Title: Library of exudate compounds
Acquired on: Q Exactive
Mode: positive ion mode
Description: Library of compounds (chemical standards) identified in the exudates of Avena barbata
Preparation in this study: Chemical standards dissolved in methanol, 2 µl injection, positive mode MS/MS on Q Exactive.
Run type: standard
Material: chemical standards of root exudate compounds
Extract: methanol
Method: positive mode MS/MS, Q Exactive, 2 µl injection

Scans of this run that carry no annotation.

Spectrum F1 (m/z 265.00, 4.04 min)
# Peak m/z;Abundance
223.9775;439
241.9882;999
256.0038;342

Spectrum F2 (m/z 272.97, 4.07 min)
# Peak m/z;Abundance
58.0663;64
59.0693;10
140.1440;15
215.9310;13
272.9705;999

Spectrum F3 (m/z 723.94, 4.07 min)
# Peak m/z;Abundance
212.8675;33
464.9584;576
465.9547;62
473.8952;50
473.9594;999
696.9286;235

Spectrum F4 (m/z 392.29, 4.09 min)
# Peak m/z;Abundance
57.0710;82
71.0865;223
113.1334;33
126.0556;37
141.1138;54
142.1186;35
149.0239;999
150.0271;172
167.0344;300
168.0381;54
190.0506;102
232.0611;73
279.1595;32
357.1095;57
375.1198;198

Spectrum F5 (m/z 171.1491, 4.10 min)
# Peak m/z;Abundance
72.0454;195
83.0865;39
89.0718;471
171.1497;999

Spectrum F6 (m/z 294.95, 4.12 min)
# Peak m/z;Abundance
59.0503;32
88.0768;34
101.0604;34
149.0233;25
157.0500;134
184.0202;159
190.1444;27
203.0918;59
206.1532;27
226.0409;30
231.9375;29
240.0830;44
250.9885;136
294.9527;999

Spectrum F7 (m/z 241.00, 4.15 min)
# Peak m/z;Abundance
78.0638;39
82.9502;43
103.0762;71
195.1234;94
209.0596;175
213.9933;999
223.9779;639
232.0043;840
237.9552;45

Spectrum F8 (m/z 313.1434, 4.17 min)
# Peak m/z;Abundance
91.0550;999
92.0587;40
149.0238;513
205.0868;39
272.9703;315

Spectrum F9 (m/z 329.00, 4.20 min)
# Peak m/z;Abundance
98.9850;999
174.9927;313
176.9898;171
251.0011;81
252.9979;118

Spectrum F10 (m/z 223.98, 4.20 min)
# Peak m/z;Abundance
57.0840;46
88.1118;57
89.0605;81
94.0439;54
139.9152;73
149.0237;999
150.0267;96
177.0555;587

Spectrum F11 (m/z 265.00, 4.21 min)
# Peak m/z;Abundance
223.9774;436
241.9881;999
256.0037;322

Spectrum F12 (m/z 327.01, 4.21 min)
# Peak m/z;Abundance
98.9850;999
174.9927;575
251.0007;255

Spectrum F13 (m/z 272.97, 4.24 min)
# Peak m/z;Abundance
51.0036;9
58.0663;65
60.0243;12
71.1036;11
94.1020;13
107.0037;13
158.1110;15
272.9705;999

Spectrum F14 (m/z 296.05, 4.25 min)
# Peak m/z;Abundance
63.9017;42
81.0245;46
88.0767;241
101.0606;54
111.0763;48
184.0197;999
184.9450;49
195.1014;48
240.0827;577
250.9878;437
269.0359;242

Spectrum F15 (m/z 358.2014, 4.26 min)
# Peak m/z;Abundance
135.0810;42
161.0966;136
191.1072;999
192.1109;47
358.2021;437

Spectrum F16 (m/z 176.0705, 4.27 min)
# Peak m/z;Abundance
130.0656;999
131.0690;76
149.0239;237
176.0711;180

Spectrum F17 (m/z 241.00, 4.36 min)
# Peak m/z;Abundance
103.0763;99
106.0222;76
195.1225;136
209.0603;363
213.9930;999
223.9779;890
232.0045;673

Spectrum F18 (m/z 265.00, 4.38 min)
# Peak m/z;Abundance
223.9776;419
241.9882;999
256.0039;335

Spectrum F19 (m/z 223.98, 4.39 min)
# Peak m/z;Abundance
50.0519;45
59.0503;68
69.9142;56
86.9457;64
113.9199;59
149.0239;999
150.0276;111
156.0405;61
159.8806;60
177.0554;406
178.0580;106
218.8578;57

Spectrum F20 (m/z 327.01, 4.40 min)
# Peak m/z;Abundance
98.9850;999
174.9928;591
251.0009;246

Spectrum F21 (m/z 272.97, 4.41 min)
# Peak m/z;Abundance
58.0663;80
123.1174;20
229.0187;12
272.9706;999

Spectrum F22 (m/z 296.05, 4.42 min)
# Peak m/z;Abundance
59.0503;72
87.0450;50
88.0768;93
128.1470;37
184.0200;999
240.0832;430
250.9895;181
269.0347;169
280.7485;43
281.2634;50

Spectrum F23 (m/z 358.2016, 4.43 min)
# Peak m/z;Abundance
161.0967;146
191.1073;999
192.1107;51
358.2024;454

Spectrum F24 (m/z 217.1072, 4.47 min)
# Peak m/z;Abundance
74.0976;13
78.0148;12
89.0607;50
101.0605;20
111.0448;166
129.0554;75
130.0331;44
136.0424;13
138.9707;11
147.0655;23
155.0710;295
156.0739;15
173.0816;374
174.0853;14
199.0968;52
217.1065;999

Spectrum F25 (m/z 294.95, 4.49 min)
# Peak m/z;Abundance
59.0503;52
61.9373;22
71.9437;20
134.1394;26
157.0502;155
175.0056;22
184.0200;161
202.1413;28
203.0922;98
240.0825;99
250.9875;40
269.0359;46
277.1838;26
294.9525;999

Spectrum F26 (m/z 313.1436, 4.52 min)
# Peak m/z;Abundance
91.0551;999
92.0584;43
149.0239;525
205.0864;45
272.9706;304

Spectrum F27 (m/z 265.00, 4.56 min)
# Peak m/z;Abundance
223.9776;446
241.9883;999
256.0039;356

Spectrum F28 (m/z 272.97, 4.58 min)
# Peak m/z;Abundance
50.0745;11
58.0662;107
123.1175;20
212.8596;18
272.9706;999

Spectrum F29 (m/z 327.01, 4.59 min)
# Peak m/z;Abundance
98.9850;999
174.9928;599
251.0009;236
327.0091;36

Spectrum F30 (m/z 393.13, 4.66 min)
# Peak m/z;Abundance
57.0710;105
58.0743;33
71.0865;235
72.0899;31
126.0555;229
138.0557;119
142.1178;31
149.0238;999
150.0272;512
150.0555;39
151.0284;48
167.0340;249
168.0381;149
168.0658;149
169.0390;34
172.0405;33
190.0504;775
191.0546;40
232.0613;234
315.0983;85
339.0957;41
357.1092;462
375.1200;866
376.1228;86
393.1303;510

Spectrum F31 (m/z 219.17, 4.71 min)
# Peak m/z;Abundance
104.0472;276
165.9958;243
174.0839;266
203.1434;448
205.1595;999
207.2572;245

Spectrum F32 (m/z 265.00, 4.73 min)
# Peak m/z;Abundance
223.9776;421
241.9882;999
256.0039;314

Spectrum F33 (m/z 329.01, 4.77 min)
# Peak m/z;Abundance
98.9850;999
174.9928;363
176.9896;178
251.0005;80
252.9982;134

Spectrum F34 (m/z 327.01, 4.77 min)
# Peak m/z;Abundance
98.9850;999
174.9928;628
251.0009;286
327.0079;44

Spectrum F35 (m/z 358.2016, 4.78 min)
# Peak m/z;Abundance
135.0809;60
161.0968;128
191.1072;999
192.1109;63
358.2024;481

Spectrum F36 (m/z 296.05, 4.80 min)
# Peak m/z;Abundance
59.0503;164
87.0447;49
88.0766;176
101.0608;52
117.0918;45
160.2110;43
184.0199;999
240.0825;600
250.9889;201
262.9619;46
269.0336;82

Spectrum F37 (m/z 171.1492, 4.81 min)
# Peak m/z;Abundance
55.0553;20
72.0454;182
83.0865;47
89.0719;464
171.1498;999

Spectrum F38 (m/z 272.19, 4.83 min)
# Peak m/z;Abundance
58.0663;183
86.9117;7
90.9582;7
123.1179;68
140.1441;18
148.1696;8
153.8205;8
272.1864;999

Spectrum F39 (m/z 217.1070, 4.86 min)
# Peak m/z;Abundance
71.0863;13
72.9649;12
77.9613;14
85.0661;13
89.0606;74
96.1311;14
97.0458;13
111.0447;163
129.0554;76
130.0327;32
155.0709;310
173.0816;401
183.1011;16
199.0969;53
217.1067;999

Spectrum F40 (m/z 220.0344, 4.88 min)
# Peak m/z;Abundance
80.0780;21
109.1026;25
110.8537;23
182.0857;23
197.1003;24
203.1441;44
205.1596;310
220.0353;999

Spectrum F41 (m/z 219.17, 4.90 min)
# Peak m/z;Abundance
136.1497;161
136.9403;195
203.1447;360
205.1596;999

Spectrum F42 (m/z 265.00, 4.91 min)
# Peak m/z;Abundance
223.9777;426
241.9883;999
256.0039;338

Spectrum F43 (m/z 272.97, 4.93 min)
# Peak m/z;Abundance
58.0663;158
84.0820;19
123.1175;35
199.1347;15
219.0696;15
255.1600;18
272.9707;999

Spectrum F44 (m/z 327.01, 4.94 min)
# Peak m/z;Abundance
98.9850;999
174.9929;502
251.0010;201

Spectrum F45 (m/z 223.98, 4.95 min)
# Peak m/z;Abundance
59.0639;55
73.0298;65
89.0603;88
149.0239;999
177.0555;456
192.1091;65

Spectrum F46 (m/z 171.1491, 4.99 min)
# Peak m/z;Abundance
72.0454;210
83.0865;45
89.0718;440
171.1498;999

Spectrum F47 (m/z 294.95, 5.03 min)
# Peak m/z;Abundance
115.8762;17
157.0505;102
159.0284;115
161.0911;18
177.8472;18
184.0199;114
203.0918;37
240.0823;98
250.9890;20
294.9528;999

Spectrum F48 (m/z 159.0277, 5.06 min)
# Peak m/z;Abundance
72.0454;88
86.0846;36
102.0924;49
115.1238;165
134.9974;53
159.0284;999

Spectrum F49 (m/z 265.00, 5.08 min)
# Peak m/z;Abundance
223.9776;453
241.9882;999
256.0039;313

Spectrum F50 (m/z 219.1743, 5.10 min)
# Peak m/z;Abundance
61.8925;7
152.9861;8
169.0046;10
201.1124;15
203.1434;19
205.1593;46
212.8640;9
219.1751;999

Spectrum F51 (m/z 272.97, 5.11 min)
# Peak m/z;Abundance
58.0663;18
137.0463;331
188.0394;17
215.7794;21
234.2037;19
272.9706;999
